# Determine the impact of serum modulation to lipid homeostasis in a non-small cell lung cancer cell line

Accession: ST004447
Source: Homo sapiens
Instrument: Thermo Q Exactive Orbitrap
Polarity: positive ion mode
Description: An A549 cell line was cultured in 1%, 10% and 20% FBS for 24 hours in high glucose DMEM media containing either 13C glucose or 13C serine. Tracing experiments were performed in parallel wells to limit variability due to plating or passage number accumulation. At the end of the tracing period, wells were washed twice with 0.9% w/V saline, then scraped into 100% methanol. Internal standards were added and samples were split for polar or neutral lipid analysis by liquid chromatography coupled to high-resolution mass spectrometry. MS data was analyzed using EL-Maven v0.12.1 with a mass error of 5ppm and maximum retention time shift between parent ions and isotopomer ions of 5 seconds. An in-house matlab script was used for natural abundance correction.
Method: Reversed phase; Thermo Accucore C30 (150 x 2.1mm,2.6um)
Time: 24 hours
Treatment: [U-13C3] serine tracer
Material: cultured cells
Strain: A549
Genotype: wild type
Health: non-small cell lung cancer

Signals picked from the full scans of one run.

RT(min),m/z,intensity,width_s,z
17.75,838.611,1.9e5,7,-
17.76,736.582,5.3e5,7,-
17.76,596.289,1.2e5,6,-
17.76,465.214,1.0e5,2,-
17.77,892.294,3.5e5,9,1
17.77,997.670,1.6e5,5,-
17.77,369.427,1.3e5,10,-
17.78,770.060,5.7e5,8,-
17.78,850.248,2.0e5,25,-
17.78,842.566,1.5e5,18,-
17.78,1152.322,1.5e5,5,-
17.78,221.634,1.1e5,16,-
17.79,738.501,6.9e5,7,1
17.79,743.574,2.5e5,4,-
17.79,222.427,2.4e5,12,-
17.79,752.559,2.0e5,6,-
17.79,268.977,1.6e5,11,-
17.79,468.388,1.4e5,16,-
17.79,249.132,1.3e5,17,-
17.79,489.054,1.3e5,11,-
17.79,391.283,1.1e5,8,-
17.80,714.540,5.2e5,10,1
17.80,617.465,2.8e5,68,-
17.80,739.651,2.4e5,4,-
17.80,696.475,2.1e5,6,-
17.80,839.550,2.0e5,9,-
17.80,662.509,1.7e5,7,-
17.80,557.407,1.3e5,10,-
17.80,651.565,1.2e5,7,-
17.80,588.352,9.7e4,7,-
17.81,577.125,4.9e5,14,1
17.81,889.568,2.9e5,6,-
17.81,371.326,1.5e5,19,-
17.82,996.665,1.7e5,11,-
17.82,598.628,1.2e5,7,-
17.82,333.299,1.1e5,3,-
17.83,730.580,2.7e5,4,-
17.83,556.172,2.0e5,40,-
17.83,704.211,1.9e5,41,-
17.83,798.529,1.8e5,11,-
17.83,544.456,1.3e5,11,-
17.83,602.445,1.0e5,6,-
17.84,409.382,3.1e5,6,1
17.84,427.392,2.5e5,5,-
17.84,357.066,1.6e5,39,-
17.84,788.293,1.6e5,5,-
17.84,350.325,1.2e5,9,-
17.84,250.037,1.1e5,7,-
17.84,497.258,1.1e5,6,-
17.85,615.179,2.7e5,14,-
17.85,805.322,2.2e5,5,-
17.85,590.228,1.6e5,13,-
17.85,315.195,1.3e5,7,-
17.85,638.214,1.3e5,10,-
17.85,626.500,1.2e5,4,-
17.85,283.120,8.7e4,4,-
17.86,822.541,4.3e5,20,-
17.86,372.100,1.9e5,30,-
17.86,415.036,1.6e5,14,-
17.86,579.123,1.5e5,10,-
17.86,528.373,1.2e5,9,-
17.86,1100.271,1.1e5,4,-
17.86,698.359,1.1e5,3,-
17.87,724.528,7.5e5,9,-
17.87,804.490,1.8e5,15,-
17.87,783.070,1.8e5,12,-
17.87,779.540,1.7e5,8,-
17.87,639.609,1.3e5,6,-
17.88,810.499,4.2e5,8,1
17.88,762.599,2.4e5,8,1
17.88,930.604,2.3e5,6,-
17.88,338.216,2.0e5,39,-
17.88,726.534,1.7e5,9,-
17.88,477.477,1.2e5,10,-
17.88,322.174,1.1e5,9,-
17.88,542.389,9.9e4,6,-
17.88,203.580,9.7e4,8,-
17.89,892.542,1.3e5,7,-
17.89,849.542,1.1e5,5,-
17.89,764.533,9.0e4,5,-
17.90,638.606,2.7e5,9,-
17.90,550.217,1.9e5,11,-
17.90,336.310,1.8e5,54,-
17.90,556.441,1.4e5,15,-
17.90,538.144,1.2e5,5,-
17.90,694.519,9.3e4,5,-
17.91,620.564,5.8e5,7,1
17.91,909.237,3.5e5,11,1
17.91,814.535,1.7e5,6,-
17.91,998.287,1.7e5,17,-
17.91,775.544,1.1e5,5,-
17.91,342.107,1.1e5,16,-
17.91,556.296,9.3e4,4,-
17.92,415.126,3.0e5,23,-
17.92,812.556,2.6e5,6,1
17.92,623.309,2.3e5,42,-
17.92,795.065,1.6e5,3,-
17.92,808.075,1.2e5,4,-
17.92,716.435,1.1e5,9,-
17.92,844.577,1.1e5,5,-
17.92,848.512,9.9e4,6,-
17.93,847.600,3.2e5,8,-
17.93,823.541,2.7e5,17,-
17.93,524.502,2.5e5,6,-
17.93,509.503,2.4e5,12,-
17.93,872.555,1.7e5,9,-
17.93,424.362,1.2e5,4,-
17.93,908.236,4.8e5,15,-
17.93,299.061,4.3e5,39,-
17.93,739.571,3.8e5,6,-
17.93,838.605,3.0e5,5,-
17.93,255.100,2.6e5,27,-
17.93,541.290,1.2e5,5,-
17.93,503.107,1.0e5,14,-
17.94,792.577,6.9e5,5,-
17.94,669.621,4.6e5,7,-
17.94,223.096,9.9e4,7,-
17.95,880.590,3.6e5,6,1
17.95,795.561,2.0e5,6,-
17.95,788.542,1.8e5,6,-
17.95,685.436,1.7e5,7,-
17.95,838.509,1.6e5,7,1
17.95,874.553,1.5e5,9,-
17.95,596.327,1.4e5,7,-
17.95,319.283,9.5e4,4,-
17.95,209.080,9.3e4,15,-
17.96,325.125,5.8e5,27,1
17.96,762.526,5.2e5,7,-
17.96,763.528,4.3e5,10,-
17.96,603.534,3.5e5,7,1
17.96,397.146,3.0e5,11,-
17.96,763.558,2.5e5,9,-
17.96,702.588,2.1e5,5,-
17.96,506.492,1.9e5,6,-
17.96,376.395,1.5e5,4,-
17.96,740.576,1.2e5,6,-
17.96,666.530,1.0e5,6,-
17.96,673.495,1.0e5,4,-
17.97,223.063,5.3e5,35,-
17.97,799.591,2.5e5,11,-
17.97,531.407,2.0e5,7,-
17.97,341.099,2.0e5,6,-
17.97,789.574,1.4e5,6,-
17.97,321.314,1.1e5,6,-
17.97,512.378,1.1e5,15,-
17.97,906.257,1.0e5,3,-
17.97,301.179,9.7e4,6,-
17.98,601.518,7.4e5,7,1
17.98,786.501,2.1e5,4,-
17.98,254.161,1.3e5,5,-
17.98,355.367,1.0e5,10,-
17.99,1341.589,6.3e5,5,1
17.99,837.533,3.1e5,6,-
17.99,713.527,2.3e5,10,-
17.99,630.509,2.2e5,6,-
17.99,776.567,2.0e5,7,-
17.99,408.222,1.3e5,6,-
17.99,463.375,1.3e5,7,-
17.99,285.100,1.2e5,3,-
17.99,269.189,1.1e5,9,-
18.00,769.593,2.2e5,10,-
18.00,764.059,1.8e5,7,-
18.00,391.283,1.6e5,17,-
18.00,299.200,1.4e5,17,-
18.01,705.365,5.7e5,5,1
18.01,750.579,3.4e5,10,-
18.01,271.168,2.9e5,27,-
18.01,281.050,1.8e5,29,-
18.01,701.333,1.6e5,2,-
18.01,654.639,1.5e5,7,-
18.01,318.190,1.5e5,12,-
18.01,780.212,1.4e5,12,-
18.01,399.250,1.2e5,13,-
18.02,720.365,5.5e5,5,1
18.02,250.086,2.8e5,10,-
18.02,368.388,2.6e5,9,-
18.02,232.075,2.3e5,17,-
18.02,315.195,1.8e5,23,-
18.02,672.541,1.6e5,6,-
18.02,844.224,1.6e5,14,-
18.02,509.474,1.6e5,11,-
18.02,397.236,1.5e5,6,-
18.02,1194.815,1.5e5,11,-
18.02,906.669,1.2e5,2,-
18.02,310.143,1.2e5,13,-
18.02,827.511,1.1e5,8,-
18.02,392.227,8.9e4,8,-
18.03,848.269,2.2e5,9,1
18.03,360.323,2.0e5,21,-
18.03,366.372,1.5e5,7,-
18.03,1036.260,1.5e5,7,-
18.03,778.231,1.3e5,7,-
18.03,334.185,1.3e5,13,-
18.03,372.318,1.3e5,17,-
18.03,1000.286,1.3e5,8,-
18.03,465.215,1.1e5,6,-
18.04,712.524,5.4e5,9,-
18.04,594.160,2.7e5,14,-
18.04,266.159,2.1e5,44,-
18.04,788.059,1.9e5,6,-
